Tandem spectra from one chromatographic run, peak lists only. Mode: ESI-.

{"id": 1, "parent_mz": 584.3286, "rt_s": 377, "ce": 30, "mass_to_charge": [584.288], "y": [999]}

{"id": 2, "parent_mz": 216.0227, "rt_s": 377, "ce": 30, "mass_to_charge": [99.008, 123.013, 114.025, 61.992, 113.034, 74.029, 73.014, 61.984], "y": [999, 891, 643, 553, 427, 346, 343, 316]}

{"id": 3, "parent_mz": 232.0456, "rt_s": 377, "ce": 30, "mass_to_charge": [73.029, 70.030], "y": [999, 489]}

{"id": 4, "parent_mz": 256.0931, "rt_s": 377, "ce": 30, "mass_to_charge": [78.961], "y": [999]}

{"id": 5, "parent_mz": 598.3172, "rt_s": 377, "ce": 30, "mass_to_charge": [598.315, 568.292, 580.275], "y": [999, 325, 164]}

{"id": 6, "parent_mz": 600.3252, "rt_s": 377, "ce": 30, "mass_to_charge": [556.299, 600.330, 556.343, 258.142], "y": [999, 363, 150, 102]}

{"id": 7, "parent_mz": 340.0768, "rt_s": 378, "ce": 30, "mass_to_charge": [248.977, 78.957], "y": [999, 35]}

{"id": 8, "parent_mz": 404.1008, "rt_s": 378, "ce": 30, "mass_to_charge": [61.989], "y": [999]}

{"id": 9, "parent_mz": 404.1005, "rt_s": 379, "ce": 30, "mass_to_charge": [61.989], "y": [999]}

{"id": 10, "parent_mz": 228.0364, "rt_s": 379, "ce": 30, "mass_to_charge": [166.040, 146.050, 168.022], "y": [999, 625, 402]}

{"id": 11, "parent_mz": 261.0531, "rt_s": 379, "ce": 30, "mass_to_charge": [132.030, 115.051, 61.990], "y": [999, 933, 137]}

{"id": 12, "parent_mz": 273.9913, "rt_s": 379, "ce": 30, "mass_to_charge": [168.025, 168.040], "y": [999, 400]}

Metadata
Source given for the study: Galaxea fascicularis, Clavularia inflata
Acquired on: ABI Sciex 6600 TripleTOF
Study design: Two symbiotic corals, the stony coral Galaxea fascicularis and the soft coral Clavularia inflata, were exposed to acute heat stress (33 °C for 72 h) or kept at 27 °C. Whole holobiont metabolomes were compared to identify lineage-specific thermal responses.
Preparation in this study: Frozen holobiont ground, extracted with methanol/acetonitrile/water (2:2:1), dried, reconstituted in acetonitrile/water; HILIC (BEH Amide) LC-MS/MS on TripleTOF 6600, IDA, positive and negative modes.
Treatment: control (27 °C)
Time: 72 h
Material: whole coral holobiont
Method: HILIC, negative mode
Data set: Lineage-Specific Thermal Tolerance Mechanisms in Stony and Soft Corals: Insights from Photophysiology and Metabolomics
